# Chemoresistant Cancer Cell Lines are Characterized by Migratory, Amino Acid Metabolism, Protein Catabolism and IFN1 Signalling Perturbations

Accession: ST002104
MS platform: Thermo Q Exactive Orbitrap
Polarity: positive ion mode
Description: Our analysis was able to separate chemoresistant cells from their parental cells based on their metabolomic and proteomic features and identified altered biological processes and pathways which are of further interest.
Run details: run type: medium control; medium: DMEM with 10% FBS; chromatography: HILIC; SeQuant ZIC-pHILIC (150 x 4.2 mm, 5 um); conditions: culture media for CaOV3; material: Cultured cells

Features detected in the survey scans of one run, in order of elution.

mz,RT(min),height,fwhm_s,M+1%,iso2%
788.4304,15.53,8.9e5,12,-,-
662.5299,15.53,8.2e5,18,-,-
1014.2747,15.53,8.1e5,9,-,-
773.5636,15.53,7.9e5,9,-,-
951.3605,15.53,7.1e5,13,-,-
436.6879,15.54,2.8e6,14,-,-
604.5729,15.54,2.6e6,14,-,-
574.6341,15.54,1.6e6,31,-,-
808.4645,15.54,1.2e6,17,-,-
512.6823,15.54,1.0e6,29,-,-
838.4021,15.54,9.9e5,10,-,-
692.5473,15.54,8.7e5,29,-,-
946.4068,15.54,8.2e5,8,-,-
554.6022,15.54,7.5e5,11,-,-
612.5603,15.54,6.9e5,13,-,-
632.5926,15.56,1.5e6,30,-,-
634.5886,15.56,1.3e6,16,-,-
690.5509,15.56,9.9e5,17,-,-
528.6478,15.56,9.4e5,22,-,-
714.5772,15.56,8.8e5,29,-,-
806.4669,15.56,8.5e5,26,-,-
748.5081,15.56,7.9e5,31,-,-
532.6423,15.56,7.3e5,31,-,-
688.5530,15.56,7.1e5,31,-,-
412.7304,15.57,3.8e6,32,-,-
398.7615,15.57,3.2e6,34,-,-
478.7028,15.57,2.8e6,8,-,-
356.7687,15.57,2.7e6,33,-,-
418.7464,15.57,2.7e6,8,-,-
540.7028,15.57,2.4e6,34,-,-
410.7334,15.57,2.2e6,34,-,-
516.6746,15.57,2.1e6,31,-,-
480.6997,15.57,2.0e6,30,-,-
396.7646,15.57,2.0e6,35,-,-
598.6606,15.57,2.0e6,30,-,-
182.8932,15.57,2.0e6,34,-,-
458.7149,15.57,2.0e6,31,-,-
470.6892,15.57,1.9e6,31,-,-
480.7469,15.57,1.9e6,6,-,-
572.6376,15.57,1.7e6,33,-,-
800.5568,15.57,1.6e6,5,-,-
600.6579,15.57,1.6e6,30,-,-
342.8001,15.57,1.6e6,28,-,-
716.5745,15.57,1.6e6,8,-,-
658.6163,15.57,1.5e6,9,-,-
454.7234,15.57,1.5e6,33,-,-
416.7246,15.57,1.4e6,31,-,-
656.6192,15.57,1.3e6,29,-,-
538.6587,15.57,1.3e6,8,-,-
424.7388,15.57,1.1e6,5,-,-
602.6551,15.57,1.1e6,31,-,-
596.6161,15.57,1.1e6,27,-,-
798.5584,15.57,1.0e6,21,-,-
858.5218,15.57,9.6e5,5,-,-
802.5536,15.57,9.0e5,5,-,-
474.6834,15.57,9.0e5,32,-,-
594.6197,15.57,8.9e5,8,-,-
620.6420,15.57,8.8e5,5,-,-
468.6926,15.57,8.2e5,18,-,-
834.4901,15.57,8.1e5,31,-,-
564.6815,15.57,7.5e5,6,-,-
832.4934,15.57,6.5e5,6,-,-
105.0425,15.59,3.9e6,64,-,-
360.7878,15.59,3.7e6,9,-,-
424.7853,15.59,3.3e6,7,-,-
340.8029,15.59,3.0e6,34,-,-
352.7746,15.59,2.9e6,31,-,-
422.7411,15.59,2.8e6,9,-,-
566.7274,15.59,2.8e6,6,-,-
482.7443,15.59,2.8e6,35,-,-
422.7878,15.59,2.6e6,8,-,-
542.7000,15.59,2.3e6,9,-,-
364.7819,15.59,2.2e6,9,-,-
504.7266,15.59,1.9e6,6,-,-
484.7414,15.59,1.8e6,7,-,-
426.7824,15.59,1.8e6,7,-,-
568.7249,15.59,1.7e6,6,-,-
400.7805,15.59,1.7e6,6,-,-
588.7076,15.59,1.5e6,5,-,-
460.7390,15.59,1.5e6,6,-,-
682.6433,15.59,1.4e6,5,-,-
824.5833,15.59,1.4e6,5,-,-
652.7049,15.59,1.4e6,6,-,-
708.6679,15.59,1.3e6,5,-,-
768.6177,15.59,1.2e6,35,-,-
622.6867,15.59,1.2e6,6,-,-
850.6054,15.59,1.2e6,5,-,-
562.6839,15.59,1.1e6,6,-,-
742.5984,15.59,1.0e6,7,-,-
710.6641,15.59,1.0e6,5,-,-
506.7227,15.59,1.0e6,7,-,-
462.7337,15.59,1.0e6,6,-,-
826.5817,15.59,9.5e5,6,-,-
828.5777,15.59,9.3e5,5,-,-
718.5716,15.59,8.9e5,9,-,-
910.5652,15.59,8.8e5,5,-,-
646.6656,15.59,8.8e5,5,-,-
482.6963,15.59,8.7e5,8,-,-
596.6634,15.59,8.6e5,31,-,-
744.5958,15.59,8.5e5,6,-,-
586.7109,15.59,8.4e5,5,-,-
816.6747,15.59,8.4e5,5,-,-
544.6973,15.59,8.3e5,8,-,-
882.5418,15.59,8.0e5,20,-,-
486.7379,15.59,7.1e5,5,-,-
648.6629,15.59,7.1e5,6,-,-
622.6389,15.59,6.9e5,6,-,-
524.7117,15.59,6.7e5,5,-,-
306.8233,15.60,4.0e6,8,-,-
306.8711,15.60,2.9e6,8,-,-
366.8266,15.60,2.6e6,8,-,-
508.7696,15.60,2.6e6,6,-,-
446.7676,15.60,2.6e6,7,-,-
650.7083,15.60,2.4e6,6,-,-
282.8444,15.60,2.1e6,37,-,-
506.7717,15.60,2.0e6,6,-,-
106.0864,15.60,2.0e6,58,-,-
444.7706,15.60,1.8e6,6,-,-
734.6925,15.60,1.8e6,5,-,-
564.7287,15.60,1.6e6,6,-,-
510.7664,15.60,1.3e6,7,-,-
794.6470,15.60,1.3e6,5,-,-
852.6057,15.60,1.3e6,5,-,-
792.6488,15.60,1.3e6,5,-,-
470.7458,15.60,1.2e6,5,-,-
672.6903,15.60,1.0e6,5,-,-
404.7744,15.60,1.0e6,7,-,-
448.7612,15.60,8.8e5,7,-,-
936.5862,15.60,8.5e5,5,-,-
884.5404,15.60,8.0e5,7,-,-
390.8047,15.60,7.3e5,6,-,-
706.6693,15.60,6.7e5,5,-,-
410.7906,15.62,3.9e6,5,-,-
344.8187,15.62,3.8e6,5,-,-
448.8124,15.62,3.8e6,7,-,-
450.8095,15.62,3.3e6,7,-,-
388.8088,15.62,3.3e6,7,-,-
342.8218,15.62,3.3e6,7,-,-
386.8115,15.62,2.9e6,7,-,-
592.7502,15.62,2.8e6,5,-,-
468.7486,15.62,2.4e6,5,-,-
392.8506,15.62,2.3e6,7,-,-
402.7773,15.62,2.3e6,7,-,-
674.7343,15.62,2.1e6,5,-,-
676.7323,15.62,2.1e6,5,-,-
530.7503,15.62,2.1e6,5,-,-
590.7526,15.62,2.1e6,6,-,-
614.7332,15.62,1.9e6,5,-,-
760.7135,15.62,1.9e6,5,-,-
466.7523,15.62,1.8e6,5,-,-
902.6560,15.62,1.8e6,4,-,-
594.7476,15.62,1.7e6,5,-,-
248.8647,15.62,1.7e6,7,-,-
818.6736,15.62,1.5e6,5,-,-
960.6131,15.62,1.4e6,4,-,-
648.7108,15.62,1.4e6,6,-,-
736.6890,15.62,1.4e6,5,-,-
612.7343,15.62,1.4e6,5,-,-
758.7209,15.62,1.3e6,5,-,-
528.7529,15.62,1.3e6,6,-,-
876.6313,15.62,1.3e6,5,-,-
412.7888,15.62,1.2e6,5,-,-
188.1758,15.62,1.2e6,123,-,-
452.8069,15.62,1.1e6,7,-,-
904.6523,15.62,1.1e6,5,-,-
878.6294,15.62,1.1e6,5,-,-
732.6940,15.62,1.1e6,5,-,-
962.6069,15.62,1.1e6,3,-,-
526.7082,15.62,1.1e6,5,-,-
696.7170,15.62,1.1e6,5,-,-
698.7124,15.62,1.1e6,5,-,-
474.7884,15.62,9.9e5,5,-,-
820.6691,15.62,9.8e5,4,-,-
678.7294,15.62,8.7e5,5,-,-
934.5916,15.62,8.7e5,5,-,-
332.8485,15.62,8.4e5,8,-,-
590.7051,15.62,8.2e5,5,-,-
670.6942,15.62,7.5e5,5,-,-
874.6339,15.62,7.5e5,5,-,-
390.8275,15.63,4.0e6,5,-,-
616.7754,15.63,3.7e6,5,-,-
390.8534,15.63,3.7e6,6,-,-
560.8153,15.63,3.1e6,5,-,-
618.7733,15.63,3.0e6,5,-,-
392.8245,15.63,3.0e6,5,-,-
534.7919,15.63,3.0e6,6,-,-
144.0632,15.63,2.9e6,5,-,-
532.7947,15.63,2.9e6,5,-,-
414.8324,15.63,2.8e6,5,-,-
498.8176,15.63,2.7e6,5,-,-
470.7942,15.63,2.6e6,6,-,-
472.7911,15.63,2.6e6,5,-,-
786.7384,15.63,2.5e6,5,-,-
248.9126,15.63,2.5e6,7,-,-
640.7559,15.63,2.3e6,4,-,-
928.6791,15.63,2.3e6,4,-,-
203.0528,15.63,2.2e6,4,-,-
784.7433,15.63,2.2e6,5,-,-
700.7605,15.63,2.2e6,4,-,-
638.7583,15.63,2.1e6,5,-,-
